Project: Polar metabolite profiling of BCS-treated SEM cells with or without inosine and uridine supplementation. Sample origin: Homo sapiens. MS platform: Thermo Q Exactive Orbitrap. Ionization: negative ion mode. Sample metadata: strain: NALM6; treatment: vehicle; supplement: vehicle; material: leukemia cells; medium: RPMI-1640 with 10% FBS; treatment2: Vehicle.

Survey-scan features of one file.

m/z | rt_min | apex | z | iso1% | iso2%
323.078 | 7.38 | 1.2e5 | - | - | -
289.037 | 7.40 | 1.8e6 | - | - | -
318.096 | 7.40 | 1.3e6 | 1 | 20 | -
197.023 | 7.40 | 4.6e5 | - | - | -
420.128 | 7.40 | 4.4e5 | - | - | -
377.053 | 7.40 | 2.1e5 | - | - | -
361.058 | 7.40 | 1.9e5 | - | - | -
274.002 | 7.40 | 1.6e5 | - | - | -
304.037 | 7.40 | 1.5e5 | - | - | -
392.133 | 7.40 | 1.4e5 | - | - | -
256.096 | 7.42 | 5.3e5 | - | - | -
158.995 | 7.42 | 4.6e5 | - | - | -
202.974 | 7.42 | 3.9e5 | - | - | -
220.984 | 7.42 | 1.8e5 | - | - | -
349.022 | 7.42 | 1.6e5 | - | - | -
363.074 | 7.42 | 1.4e5 | - | - | -
288.120 | 7.42 | 1.4e5 | - | - | -
402.117 | 7.44 | 9.4e5 | - | - | -
197.809 | 7.44 | 8.7e5 | - | - | -
320.051 | 7.44 | 2.8e5 | - | - | -
139.024 | 7.44 | 1.8e5 | - | - | -
346.058 | 7.44 | 1.6e5 | - | - | -
134.896 | 7.44 | 1.5e5 | - | - | -
282.055 | 7.44 | 1.4e5 | - | - | -
427.958 | 7.44 | 1.3e5 | - | - | -
215.978 | 7.44 | 1.3e5 | - | - | -
379.032 | 7.45 | 7.6e5 | - | - | -
439.148 | 7.45 | 7.4e5 | - | - | -
344.031 | 7.45 | 5.9e5 | - | - | -
393.048 | 7.45 | 5.1e5 | - | - | -
346.046 | 7.45 | 5.0e5 | - | - | -
318.036 | 7.45 | 2.9e5 | - | - | -
438.093 | 7.45 | 2.2e5 | - | - | -
419.065 | 7.45 | 2.2e5 | - | - | -
406.043 | 7.45 | 1.6e5 | - | - | -
85.009 | 7.45 | 1.3e5 | - | - | -
401.109 | 7.47 | 1.7e5 | - | - | -
229.035 | 7.47 | 1.6e5 | - | - | -
130.052 | 7.49 | 1.7e6 | - | - | -
75.009 | 7.49 | 7.9e5 | - | - | -
409.043 | 7.49 | 6.6e5 | - | - | -
293.076 | 7.49 | 4.7e5 | - | - | -
448.122 | 7.49 | 3.7e5 | - | - | -
348.046 | 7.49 | 3.5e5 | - | - | -
422.996 | 7.49 | 2.0e5 | - | - | -
303.049 | 7.49 | 1.8e5 | - | - | -
405.068 | 7.49 | 1.5e5 | - | - | -
145.033 | 7.51 | 9.2e5 | - | - | -
144.995 | 7.51 | 7.8e5 | - | - | -
316.036 | 7.51 | 5.4e5 | - | - | -
467.085 | 7.51 | 3.1e5 | - | - | -
311.051 | 7.51 | 2.9e5 | - | - | -
395.083 | 7.51 | 2.6e5 | - | - | -
664.119 | 7.53 | 1.1e6 | - | - | -
132.869 | 7.53 | 7.5e5 | - | - | -
380.064 | 7.53 | 6.3e5 | - | - | -
199.806 | 7.53 | 4.6e5 | - | - | -
308.099 | 7.53 | 3.2e5 | - | - | -
234.062 | 7.53 | 1.7e5 | - | - | -
145.025 | 7.55 | 1.7e6 | - | - | -
145.003 | 7.55 | 1.6e6 | - | - | -
374.041 | 7.55 | 7.2e5 | - | - | -
195.812 | 7.55 | 6.0e5 | - | - | -
134.866 | 7.55 | 5.0e5 | - | - | -
299.022 | 7.55 | 3.8e5 | - | - | -
432.127 | 7.55 | 3.6e5 | - | - | -
408.046 | 7.55 | 2.8e5 | - | - | -
439.090 | 7.55 | 2.2e5 | - | - | -
305.015 | 7.57 | 5.0e5 | - | - | -
371.047 | 7.57 | 4.2e5 | - | - | -
288.041 | 7.57 | 4.0e5 | - | - | -
134.867 | 7.57 | 3.8e5 | - | - | -
72.993 | 7.57 | 3.4e5 | - | - | -
395.064 | 7.57 | 3.4e5 | - | - | -
162.840 | 7.57 | 2.9e5 | - | - | -
329.032 | 7.59 | 1.2e6 | - | - | -
390.036 | 7.59 | 1.1e6 | - | - | -
130.063 | 7.59 | 8.3e5 | - | - | -
222.992 | 7.59 | 6.7e5 | - | - | -
379.069 | 7.59 | 5.2e5 | - | - | -
328.036 | 7.59 | 2.9e5 | - | - | -
115.000 | 7.59 | 2.9e5 | - | - | -
253.057 | 7.59 | 2.7e5 | - | - | -
116.008 | 7.61 | 1.6e6 | - | - | -
196.987 | 7.61 | 1.1e6 | - | - | -
198.984 | 7.61 | 3.8e5 | - | - | -
665.121 | 7.61 | 3.0e5 | - | - | -
136.864 | 7.61 | 2.3e5 | - | - | -
123.063 | 7.63 | 5.0e5 | - | - | -
361.022 | 7.63 | 3.2e5 | - | - | -
250.029 | 7.63 | 3.0e5 | - | - | -
246.057 | 7.63 | 2.9e5 | - | - | -
219.052 | 7.65 | 9.8e5 | - | - | -
92.928 | 7.65 | 7.8e5 | - | - | -
231.063 | 7.65 | 5.9e5 | - | - | -
272.089 | 7.65 | 3.8e5 | - | - | -
100.012 | 7.65 | 3.1e5 | - | - | -
285.025 | 7.65 | 2.1e5 | - | - | -
160.993 | 7.67 | 1.4e6 | - | - | -
391.088 | 7.67 | 1.1e6 | - | - | -
